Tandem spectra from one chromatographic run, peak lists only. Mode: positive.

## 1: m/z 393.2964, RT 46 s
* {309.143, 32.2}
* {327.161, 30.5}
* {347.191, 100.0}
* {347.248, 35.2}
* {348.197, 34.3}
* {365.200, 55.8}
* {367.200, 32.6}
* {370.204, 46.4}
* {373.215, 33.5}
* {393.297, 72.9}

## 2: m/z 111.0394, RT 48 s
* {87.004, 66.0}
* {96.013, 72.4}
* {99.012, 100.0}
* {100.030, 56.4}
* {108.019, 63.8}
* {111.038, 62.7}

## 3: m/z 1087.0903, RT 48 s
* {166.083, 25.5}
* {321.943, 27.1}
* {348.976, 30.9}
* {524.502, 38.8}
* {749.505, 28.7}
* {754.843, 25.5}
* {885.478, 30.3}
* {922.011, 100.0}
* {923.036, 25.0}
* {1017.051, 27.7}

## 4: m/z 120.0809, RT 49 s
* {84.961, 37.4}
* {97.009, 48.5}
* {97.995, 53.4}
* {103.053, 28.8}
* {104.006, 23.3}
* {120.083, 100.0}

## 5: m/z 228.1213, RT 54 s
* {105.037, 46.2}
* {123.090, 31.1}
* {125.027, 37.1}
* {149.058, 50.0}
* {150.062, 40.2}
* {153.057, 40.2}
* {153.097, 47.0}
* {186.955, 60.6}
* {210.784, 45.5}
* {228.118, 100.0}

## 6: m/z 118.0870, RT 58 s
* {98.127, 14.1}
* {118.086, 100.0}

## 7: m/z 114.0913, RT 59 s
* {113.069, 17.7}
* {114.092, 100.0}
* {114.398, 7.5}

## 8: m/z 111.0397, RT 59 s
* {87.004, 83.8}
* {89.020, 67.6}
* {90.024, 100.0}
* {90.960, 45.6}
* {99.012, 98.5}

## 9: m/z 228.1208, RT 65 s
* {85.035, 40.6}
* {105.032, 32.3}
* {116.073, 37.6}
* {141.005, 44.4}
* {149.062, 33.1}
* {163.935, 31.6}
* {207.138, 42.1}
* {211.015, 37.6}
* {211.093, 100.0}
* {228.123, 76.7}

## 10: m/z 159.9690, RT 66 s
* {102.970, 48.8}
* {113.966, 100.0}
* {118.063, 50.4}
* {118.948, 43.8}
* {120.045, 38.8}
* {123.081, 44.6}
* {131.974, 40.5}
* {133.950, 57.0}
* {141.957, 39.7}
* {159.972, 55.4}

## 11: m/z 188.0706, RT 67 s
* {118.067, 24.2}
* {125.965, 28.6}
* {125.991, 20.8}
* {135.082, 29.0}
* {143.995, 23.8}
* {146.057, 74.0}
* {155.103, 17.7}
* {170.163, 26.4}
* {171.100, 29.4}
* {188.068, 100.0}

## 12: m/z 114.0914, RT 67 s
* {76.257, 34.0}
* {114.091, 100.0}

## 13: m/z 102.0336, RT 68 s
* {79.019, 95.4}
* {88.023, 100.0}
* {97.029, 100.0}

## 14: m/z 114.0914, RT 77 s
* {98.426, 37.8}
* {114.093, 100.0}

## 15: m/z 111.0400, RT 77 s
* {96.013, 84.3}
* {98.018, 100.0}
* {99.011, 92.9}
* {99.052, 17.1}
* {102.034, 97.1}

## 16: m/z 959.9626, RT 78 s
* {155.933, 30.4}
* {416.909, 27.5}
* {693.962, 34.1}
* {701.160, 29.7}
* {802.027, 29.7}
* {812.974, 28.3}
* {832.550, 36.2}
* {868.013, 35.5}
* {876.237, 34.8}
* {959.968, 100.0}

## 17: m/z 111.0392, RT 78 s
* {99.014, 100.0}
* {99.126, 30.0}
* {100.034, 87.2}

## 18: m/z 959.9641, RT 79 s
* {221.125, 29.4}
* {322.121, 27.8}
* {323.951, 24.1}
* {419.796, 23.5}
* {724.572, 23.0}
* {766.758, 28.3}
* {779.921, 25.7}
* {802.528, 24.1}
* {838.780, 21.4}
* {959.959, 100.0}

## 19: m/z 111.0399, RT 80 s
* {77.997, 22.3}
* {88.026, 48.3}
* {90.525, 21.4}
* {98.512, 100.0}
* {99.017, 27.3}
* {99.530, 18.5}
* {103.787, 5.5}
* {108.530, 22.3}

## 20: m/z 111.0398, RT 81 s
* {88.023, 29.7}
* {99.013, 100.0}
* {99.899, 73.4}
* {100.030, 84.4}

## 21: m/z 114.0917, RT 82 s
* {96.078, 8.3}
* {114.091, 100.0}

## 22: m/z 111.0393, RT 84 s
* {87.009, 53.1}
* {88.023, 42.8}
* {92.987, 32.0}
* {96.013, 55.1}
* {99.012, 100.0}
* {99.893, 12.9}
* {109.038, 37.4}

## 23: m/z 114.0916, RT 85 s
* {96.081, 17.1}
* {114.092, 100.0}

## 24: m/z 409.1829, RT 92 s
* {144.078, 25.3}
* {171.967, 32.0}
* {188.073, 28.1}
* {189.075, 23.0}
* {205.097, 100.0}
* {206.100, 33.2}
* {207.108, 20.2}
* {327.107, 29.2}
* {352.072, 24.2}
* {391.019, 28.7}

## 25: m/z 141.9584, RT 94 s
* {97.067, 65.0}
* {101.073, 91.7}
* {104.971, 86.7}
* {107.083, 93.3}
* {111.040, 100.0}
* {114.090, 85.0}
* {123.083, 86.7}

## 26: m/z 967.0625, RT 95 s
* {227.071, 58.1}
* {249.077, 47.9}
* {251.161, 62.4}
* {432.952, 38.5}
* {594.596, 40.2}
* {680.050, 39.3}
* {790.992, 40.2}
* {823.033, 42.7}
* {922.013, 100.0}
* {923.014, 38.5}

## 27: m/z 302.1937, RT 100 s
* {113.062, 39.8}
* {116.077, 35.3}
* {173.093, 35.3}
* {182.049, 32.3}
* {185.168, 43.6}
* {238.872, 34.6}
* {243.033, 35.3}
* {253.131, 38.4}
* {264.978, 36.8}
* {302.197, 100.0}

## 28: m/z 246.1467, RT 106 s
* {115.005, 43.3}
* {119.089, 51.1}
* {143.995, 39.0}
* {155.118, 53.9}
* {205.016, 74.5}
* {211.108, 35.4}
* {227.125, 53.9}
* {229.116, 100.0}
* {229.143, 36.9}
* {230.117, 36.2}

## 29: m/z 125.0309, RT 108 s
* {97.062, 63.0}
* {102.048, 9.2}
* {105.934, 95.3}
* {107.048, 69.2}
* {114.020, 90.8}
* {125.034, 100.0}

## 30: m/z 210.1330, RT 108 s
* {81.069, 46.9}
* {105.040, 60.4}
* {115.037, 60.4}
* {131.073, 51.4}
* {149.061, 100.0}
* {150.071, 45.0}
* {163.109, 27.0}
* {191.175, 43.2}
* {193.098, 49.6}
* {193.143, 58.5}

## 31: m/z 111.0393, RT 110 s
* {78.004, 35.1}
* {87.004, 73.1}
* {88.027, 38.6}
* {91.027, 38.6}
* {97.031, 100.0}
* {99.015, 58.5}

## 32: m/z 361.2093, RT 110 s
* {118.082, 29.3}
* {119.082, 34.1}
* {153.099, 41.9}
* {163.075, 100.0}
* {202.781, 34.1}
* {203.137, 47.3}
* {227.176, 30.5}
* {279.209, 29.9}
* {344.331, 40.7}
* {361.210, 60.5}

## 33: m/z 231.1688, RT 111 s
* {150.945, 26.3}
* {171.061, 29.8}
* {197.122, 42.1}
* {207.140, 38.6}
* {213.010, 29.8}
* {213.158, 30.4}
* {231.171, 100.0}

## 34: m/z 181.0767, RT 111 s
* {97.966, 44.4}
* {116.994, 35.5}
* {124.954, 38.5}
* {141.957, 39.1}
* {157.972, 34.3}
* {159.966, 56.2}
* {162.957, 40.2}
* {163.945, 39.1}
* {175.984, 37.3}
* {181.081, 100.0}

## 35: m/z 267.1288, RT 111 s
* {113.965, 64.2}
* {115.109, 65.7}
* {129.121, 62.7}
* {169.122, 94.1}
* {176.106, 86.6}
* {205.114, 79.1}
* {229.083, 86.6}
* {230.889, 100.0}
* {233.172, 91.1}
* {249.136, 88.1}

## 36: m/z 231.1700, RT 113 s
* {94.064, 29.9}
* {97.987, 24.4}
* {116.073, 43.3}
* {171.087, 23.4}
* {194.995, 29.3}
* {211.981, 30.8}
* {212.094, 32.8}
* {213.155, 23.4}
* {214.117, 30.3}
* {231.169, 100.0}

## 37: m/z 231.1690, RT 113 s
* {132.100, 16.5}
* {141.057, 23.8}
* {149.060, 21.2}
* {157.993, 20.8}
* {185.166, 27.3}
* {188.123, 17.3}
* {203.997, 25.8}
* {215.168, 24.6}
* {218.038, 16.1}
* {231.170, 100.0}

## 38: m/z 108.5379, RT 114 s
* {81.785, 30.5}
* {96.009, 23.3}
* {96.052, 8.1}
* {97.512, 34.5}
* {98.512, 100.0}
* {99.345, 9.4}

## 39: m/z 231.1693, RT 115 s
* {118.089, 34.4}
* {130.119, 54.2}
* {132.102, 43.5}
* {160.973, 48.9}
* {161.132, 33.6}
* {169.081, 37.4}
* {180.101, 35.1}
* {195.104, 34.4}
* {213.111, 33.6}
* {231.167, 100.0}

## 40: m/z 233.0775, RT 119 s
* {117.058, 4.8}
* {157.100, 21.0}
* {173.124, 34.7}
* {173.931, 41.1}
* {199.130, 38.7}
* {206.132, 30.6}
* {212.126, 52.4}
* {231.115, 12.9}
* {233.081, 100.0}

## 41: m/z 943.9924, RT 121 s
* {118.089, 65.2}
* {167.055, 44.4}
* {204.071, 44.4}
* {465.903, 36.5}
* {748.825, 51.3}
* {752.196, 40.9}
* {828.065, 51.3}
* {836.547, 43.5}
* {866.034, 41.8}
* {943.989, 100.0}

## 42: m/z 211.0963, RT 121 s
* {89.067, 22.1}
* {122.049, 20.0}
* {133.088, 42.8}
* {147.026, 29.3}
* {149.060, 100.0}
* {150.062, 40.7}
* {168.123, 55.0}
* {185.986, 28.6}
* {195.119, 74.3}
* {196.091, 25.7}

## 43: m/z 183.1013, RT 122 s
* {89.942, 35.4}
* {97.967, 30.7}
* {123.076, 33.3}
* {125.061, 35.4}
* {141.957, 80.7}
* {159.970, 100.0}
* {160.971, 44.3}
* {165.088, 40.1}
* {181.047, 37.5}
* {183.097, 67.2}

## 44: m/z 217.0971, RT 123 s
* {99.045, 16.8}
* {141.090, 14.9}
* {144.080, 100.0}
* {148.011, 15.1}
* {165.090, 14.7}
* {166.101, 14.7}
* {183.101, 65.9}
* {183.131, 18.4}
* {201.107, 31.5}
* {217.099, 71.9}

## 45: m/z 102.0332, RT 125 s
* {88.026, 100.0}
* {97.031, 80.8}
* {98.026, 38.5}

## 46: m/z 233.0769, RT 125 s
* {101.013, 67.8}
* {172.944, 39.1}
* {180.106, 31.3}
* {181.090, 36.5}
* {183.021, 40.9}
* {198.123, 41.7}
* {202.065, 29.6}
* {208.970, 46.1}
* {217.188, 38.3}
* {233.078, 100.0}

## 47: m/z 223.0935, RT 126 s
* {80.019, 24.1}
* {85.967, 35.9}
* {131.071, 30.2}
* {141.959, 28.2}
* {153.954, 24.6}
* {159.858, 26.1}
* {187.099, 33.8}
* {201.980, 30.8}
* {215.127, 22.6}
* {223.096, 100.0}

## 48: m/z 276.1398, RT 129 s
* {130.069, 45.8}
* {138.088, 45.2}
* {159.098, 76.1}
* {166.067, 36.8}
* {168.079, 38.7}
* {184.074, 77.4}
* {186.075, 37.4}
* {202.086, 100.0}
* {229.101, 41.9}
* {241.142, 62.6}

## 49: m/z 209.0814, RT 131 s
* {83.049, 44.5}
* {145.118, 60.9}
* {149.056, 100.0}
* {154.055, 10.2}
* {156.965, 25.8}
* {172.121, 36.7}
* {179.081, 37.5}
* {186.005, 34.4}
* {191.238, 31.2}

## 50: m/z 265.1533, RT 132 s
* {99.058, 84.3}
* {104.891, 31.6}
* {166.086, 100.0}
* {167.029, 26.3}
* {167.086, 33.7}
* {176.095, 45.3}
* {183.110, 41.1}
* {194.105, 49.5}
* {209.122, 62.1}
* {225.003, 59.0}

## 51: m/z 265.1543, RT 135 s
* {117.054, 33.1}
* {130.047, 75.0}
* {166.088, 34.6}
* {193.129, 41.9}
* {205.089, 50.7}
* {208.095, 40.4}
* {211.145, 36.8}
* {221.096, 39.7}
* {230.107, 33.8}
* {265.151, 100.0}

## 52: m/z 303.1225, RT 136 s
* {109.090, 39.6}
* {137.060, 100.0}
* {139.073, 48.2}
* {165.090, 45.3}
* {174.127, 53.2}
* {186.121, 40.3}
* {239.184, 40.3}
* {241.088, 41.0}
* {301.180, 61.9}
* {303.118, 41.0}

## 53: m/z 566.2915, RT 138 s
* {116.092, 18.3}
* {180.980, 18.3}
* {226.105, 15.4}
* {262.157, 16.2}
* {305.049, 18.8}
* {345.106, 16.5}
* {403.229, 22.0}
* {428.661, 20.6}
* {501.164, 16.5}
* {566.294, 100.0}

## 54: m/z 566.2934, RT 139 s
* {115.111, 15.7}
* {169.078, 14.5}
* {185.008, 10.5}
* {240.163, 10.7}
* {279.130, 13.4}
* {298.035, 12.8}
* {323.150, 11.3}
* {403.227, 52.2}
* {548.276, 10.9}
* {566.293, 100.0}

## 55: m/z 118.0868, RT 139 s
* {91.055, 39.4}
* {118.087, 100.0}

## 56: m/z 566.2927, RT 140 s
* {158.994, 19.7}
* {203.852, 17.6}
* {239.150, 17.0}
* {321.155, 21.8}
* {403.229, 38.5}
* {438.242, 17.0}
* {459.229, 18.5}
* {563.142, 17.6}
* {563.254, 17.3}
* {566.291, 100.0}

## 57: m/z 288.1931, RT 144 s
* {113.056, 48.1}
* {132.111, 48.1}
* {184.136, 38.2}
* {189.130, 100.0}
* {199.061, 38.2}
* {213.111, 42.7}
* {219.055, 39.7}
* {231.052, 44.3}
* {247.220, 44.3}
* {271.225, 48.9}

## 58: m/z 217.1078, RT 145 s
* {111.044, 30.9}
* {112.050, 32.7}
* {155.069, 26.7}
* {165.088, 19.8}
* {173.072, 20.7}
* {176.977, 23.0}
* {181.086, 25.3}
* {182.897, 22.6}
* {199.131, 28.6}
* {217.109, 100.0}

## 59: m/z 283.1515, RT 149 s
* {123.114, 22.5}
* {175.144, 21.3}
* {205.148, 21.7}
* {209.122, 26.7}
* {228.911, 23.3}
* {239.144, 22.1}
* {243.133, 28.8}
* {265.111, 42.9}
* {265.138, 49.2}
* {283.149, 100.0}

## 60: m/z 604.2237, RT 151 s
* {181.055, 100.0}
* {199.078, 41.4}
* {215.098, 42.1}
* {227.091, 44.1}
* {227.116, 44.1}
* {228.097, 42.1}
* {265.143, 40.7}
* {343.102, 40.7}
* {507.854, 45.5}
* {601.284, 46.9}

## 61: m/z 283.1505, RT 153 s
* {159.996, 14.8}
* {170.077, 16.1}
* {173.210, 15.3}
* {225.119, 24.1}
* {251.087, 18.7}
* {259.023, 15.3}
* {265.142, 15.5}
* {267.131, 15.0}
* {281.342, 15.8}
* {283.150, 100.0}

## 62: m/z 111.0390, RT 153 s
* {74.976, 38.5}
* {87.004, 100.0}
* {96.009, 47.5}
* {97.029, 54.9}
* {99.016, 59.0}
* {108.021, 79.5}

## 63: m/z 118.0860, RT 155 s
* {106.518, 18.7}
* {118.087, 100.0}

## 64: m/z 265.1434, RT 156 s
* {85.103, 69.1}
* {101.061, 71.3}
* {157.086, 74.5}
* {161.056, 55.3}
* {178.082, 60.6}
* {191.108, 70.2}
* {195.101, 58.5}
* {213.110, 100.0}
* {231.160, 81.9}
* {233.075, 67.0}

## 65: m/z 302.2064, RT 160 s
* {86.098, 88.0}
* {129.056, 46.0}
* {141.090, 48.0}
* {143.118, 79.3}
* {171.080, 52.7}
* {171.115, 100.0}
* {215.124, 62.0}
* {243.164, 52.0}
* {283.169, 49.3}
* {302.207, 54.7}

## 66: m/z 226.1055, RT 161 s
* {83.090, 100.0}
* {97.068, 71.1}
* {99.049, 96.0}
* {105.034, 77.6}
* {108.096, 82.9}
* {123.085, 71.1}
* {127.078, 82.9}
* {149.060, 86.8}
* {165.085, 75.0}
* {207.140, 80.3}

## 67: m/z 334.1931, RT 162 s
* {105.034, 42.8}
* {109.032, 50.4}
* {149.059, 100.0}
* {178.130, 42.1}
* {181.052, 44.4}
* {183.110, 47.4}
* {188.076, 45.1}
* {263.163, 46.6}
* {299.141, 44.4}
* {305.086, 45.9}

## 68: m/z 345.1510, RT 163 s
* {135.080, 38.5}
* {150.098, 40.4}
* {182.051, 44.2}
* {193.047, 100.0}
* {194.053, 46.8}
* {215.183, 37.8}
* {229.119, 50.6}
* {233.157, 44.9}
* {287.002, 46.1}
* {330.195, 39.1}

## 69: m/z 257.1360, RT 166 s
* {133.081, 40.2}
* {141.092, 55.9}
* {163.079, 74.8}
* {181.092, 55.1}
* {200.050, 40.9}
* {202.034, 34.6}
* {209.016, 43.3}
* {239.146, 42.5}
* {241.156, 45.7}
* {257.139, 100.0}

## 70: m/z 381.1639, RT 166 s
* {121.045, 49.4}
* {139.048, 59.6}
* {165.116, 37.4}
* {203.075, 41.0}
* {224.080, 39.2}
* {302.164, 45.8}
* {344.098, 38.0}
* {363.151, 53.0}
* {378.783, 40.4}
* {381.167, 100.0}

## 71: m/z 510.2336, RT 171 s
* {116.060, 56.2}
* {151.045, 54.4}
* {159.089, 59.8}
* {181.052, 53.6}
* {253.088, 78.6}
* {267.157, 63.4}
* {279.062, 54.4}
* {295.135, 84.8}
* {313.144, 100.0}
* {337.124, 58.9}

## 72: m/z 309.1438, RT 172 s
* {85.031, 6.0}
* {136.089, 6.4}
* {139.052, 10.9}
* {162.065, 5.6}
* {169.045, 8.5}
* {170.051, 6.0}
* {238.078, 8.5}
* {291.130, 7.5}
* {307.106, 7.1}
* {309.145, 100.0}

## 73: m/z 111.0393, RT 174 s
* {79.019, 82.1}
* {87.007, 78.6}
* {88.019, 66.7}
* {90.006, 59.5}
* {97.027, 64.3}
* {99.013, 83.3}
* {100.008, 16.7}
* {100.959, 66.7}
* {105.016, 100.0}
* {106.033, 61.9}

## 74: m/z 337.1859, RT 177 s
* {137.069, 60.2}
* {139.050, 56.1}
* {178.092, 67.3}
* {199.151, 61.3}
* {225.137, 63.3}
* {267.128, 74.5}
* {317.082, 61.3}
* {319.162, 100.0}
* {327.718, 90.8}
* {337.188, 69.4}

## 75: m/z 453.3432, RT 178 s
* {175.134, 15.6}
* {177.955, 14.3}
* {203.152, 15.0}
* {209.168, 21.1}
* {210.155, 19.7}
* {312.156, 15.0}
* {320.155, 17.2}
* {435.334, 20.4}
* {451.206, 19.3}
* {453.344, 100.0}

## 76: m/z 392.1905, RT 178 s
* {149.023, 29.6}
* {160.071, 25.9}
* {172.064, 21.9}
* {259.115, 27.3}
* {260.076, 28.3}
* {260.151, 100.0}
* {260.217, 23.2}
* {261.148, 33.0}
* {274.136, 22.6}
* {392.192, 30.6}

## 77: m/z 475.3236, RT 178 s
* {81.958, 41.8}
* {121.067, 38.4}
* {211.067, 39.0}
* {227.167, 47.3}
* {274.113, 37.7}
* {297.147, 54.1}
* {316.162, 38.4}
* {316.335, 50.0}
* {318.989, 37.7}
* {475.328, 100.0}

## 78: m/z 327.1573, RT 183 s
* {111.082, 65.9}
* {121.069, 79.6}
* {133.081, 68.2}
* {137.061, 100.0}
* {163.076, 90.9}
* {275.199, 78.4}
* {291.091, 71.6}
* {295.142, 79.6}
* {311.183, 75.0}
* {325.258, 69.3}

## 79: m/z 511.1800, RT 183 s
* {109.034, 27.8}
* {147.069, 28.2}
* {181.048, 100.0}
* {181.073, 37.5}
* {182.048, 24.5}
* {267.158, 95.5}
* {268.156, 44.9}
* {301.103, 25.3}
* {318.102, 24.5}
* {508.280, 34.7}

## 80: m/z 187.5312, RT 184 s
* {121.029, 63.1}
* {125.098, 80.3}
* {136.992, 86.9}
* {153.106, 92.1}
* {171.102, 59.2}
* {176.018, 57.9}
* {176.071, 100.0}
* {177.022, 82.9}
* {178.021, 59.2}
* {185.035, 86.9}

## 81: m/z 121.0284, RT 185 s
* {79.018, 28.9}
* {84.960, 26.6}
* {88.025, 29.3}
* {101.093, 4.6}
* {121.030, 100.0}

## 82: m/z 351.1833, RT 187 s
* {115.120, 64.6}
* {145.066, 51.3}
* {202.031, 54.9}
* {209.108, 54.0}
* {238.066, 49.6}
* {247.138, 56.6}
* {293.167, 96.5}
* {310.089, 100.0}
* {315.176, 48.7}
* {319.078, 48.7}

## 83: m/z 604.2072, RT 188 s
* {173.060, 12.5}
* {203.050, 11.9}
* {215.118, 11.9}
* {311.145, 11.5}
* {371.154, 11.5}
* {499.458, 12.1}
* {500.601, 14.4}
* {574.658, 12.5}
* {601.806, 12.7}
* {604.210, 100.0}

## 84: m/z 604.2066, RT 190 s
* {181.047, 71.7}
* {199.109, 61.3}
* {207.095, 56.6}
* {223.095, 61.3}
* {234.120, 60.4}
* {345.120, 64.1}
* {397.324, 61.3}
* {441.147, 57.5}
* {519.139, 83.0}
* {604.208, 100.0}

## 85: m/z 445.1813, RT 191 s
* {84.026, 46.1}
* {244.132, 56.2}
* {268.104, 55.5}
* {273.035, 44.5}
* {345.087, 57.0}
* {409.212, 48.4}
* {413.206, 48.4}
* {427.250, 51.6}
* {443.175, 53.9}
* {445.183, 100.0}

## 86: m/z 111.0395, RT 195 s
* {87.006, 90.8}
* {88.024, 75.9}
* {97.029, 81.6}
* {99.013, 54.0}
* {99.112, 16.1}
* {100.038, 100.0}
* {102.113, 24.1}
* {111.040, 34.5}

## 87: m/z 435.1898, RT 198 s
* {107.049, 52.3}
* {121.045, 13.7}
* {133.066, 18.0}
* {139.049, 48.9}
* {195.054, 9.6}
* {233.068, 11.2}
* {261.109, 10.3}
* {280.099, 11.5}
* {315.053, 10.1}
* {435.191, 100.0}

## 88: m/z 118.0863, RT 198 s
* {88.541, 4.0}
* {105.752, 13.7}
* {116.071, 14.9}
* {118.088, 100.0}

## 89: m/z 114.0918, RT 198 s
* {113.060, 29.8}
* {114.091, 100.0}

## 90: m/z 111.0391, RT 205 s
* {87.000, 72.2}
* {90.007, 100.0}
* {97.029, 92.2}

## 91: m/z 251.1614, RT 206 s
* {99.042, 24.6}
* {116.080, 25.6}
* {153.089, 23.7}
* {166.052, 28.5}
* {169.143, 26.6}
* {210.173, 20.3}
* {210.257, 27.5}
* {212.010, 26.6}
* {235.164, 23.7}
* {251.160, 100.0}

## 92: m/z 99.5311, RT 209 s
* {90.528, 100.0}

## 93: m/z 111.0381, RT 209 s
* {87.005, 84.0}
* {88.006, 66.7}
* {88.025, 98.7}
* {93.024, 54.7}
* {97.025, 100.0}
* {100.030, 53.3}
* {105.016, 82.7}

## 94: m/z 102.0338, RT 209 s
* {79.019, 64.8}
* {84.960, 59.3}
* {88.023, 100.0}
* {92.046, 51.9}

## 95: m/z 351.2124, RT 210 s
* {114.094, 17.6}
* {126.096, 13.1}
* {203.126, 13.9}
* {221.108, 13.4}
* {223.140, 16.4}
* {292.161, 13.4}
* {310.174, 13.4}
* {334.203, 14.6}
* {342.875, 15.4}
* {351.217, 100.0}

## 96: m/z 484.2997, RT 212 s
* {95.048, 19.2}
* {125.094, 24.0}
* {136.084, 20.2}
* {154.119, 18.5}
* {277.074, 19.5}
* {299.058, 18.5}
* {357.212, 18.8}
* {443.204, 19.2}
* {475.283, 20.6}
* {484.301, 100.0}

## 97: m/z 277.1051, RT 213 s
* {159.090, 25.1}
* {184.150, 28.5}
* {185.060, 46.4}
* {201.122, 24.6}
* {231.133, 26.8}
* {232.165, 22.9}
* {234.153, 25.7}
* {235.097, 34.1}
* {259.173, 25.1}
* {277.103, 100.0}

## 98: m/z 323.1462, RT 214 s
* {144.996, 22.8}
* {181.049, 19.6}
* {196.085, 18.9}
* {210.064, 21.7}
* {279.149, 18.9}
* {283.176, 19.9}
* {287.133, 24.9}
* {289.070, 18.9}
* {307.198, 19.9}
* {323.149, 100.0}

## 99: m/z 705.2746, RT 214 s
* {137.065, 18.3}
* {177.090, 30.7}
* {181.050, 100.0}
* {182.049, 28.4}
* {205.143, 17.2}
* {286.093, 18.9}
* {342.147, 17.7}
* {343.105, 26.8}
* {502.292, 23.7}
* {533.225, 17.7}

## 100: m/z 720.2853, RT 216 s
* {156.077, 51.7}
* {181.046, 99.2}
* {182.053, 100.0}
* {314.112, 49.1}
* {329.012, 64.4}
* {343.100, 78.8}
* {405.149, 48.3}
* {512.196, 58.5}
* {690.369, 48.3}
* {699.282, 55.1}

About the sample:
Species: Homo sapiens
Acquired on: maXis
Method: C18 positive ESI, maXis Q-TOF
Clinical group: healthy
Treatment: common beauty products applied
Time: week 5.5
Material: skin swab, Foot
Dataset: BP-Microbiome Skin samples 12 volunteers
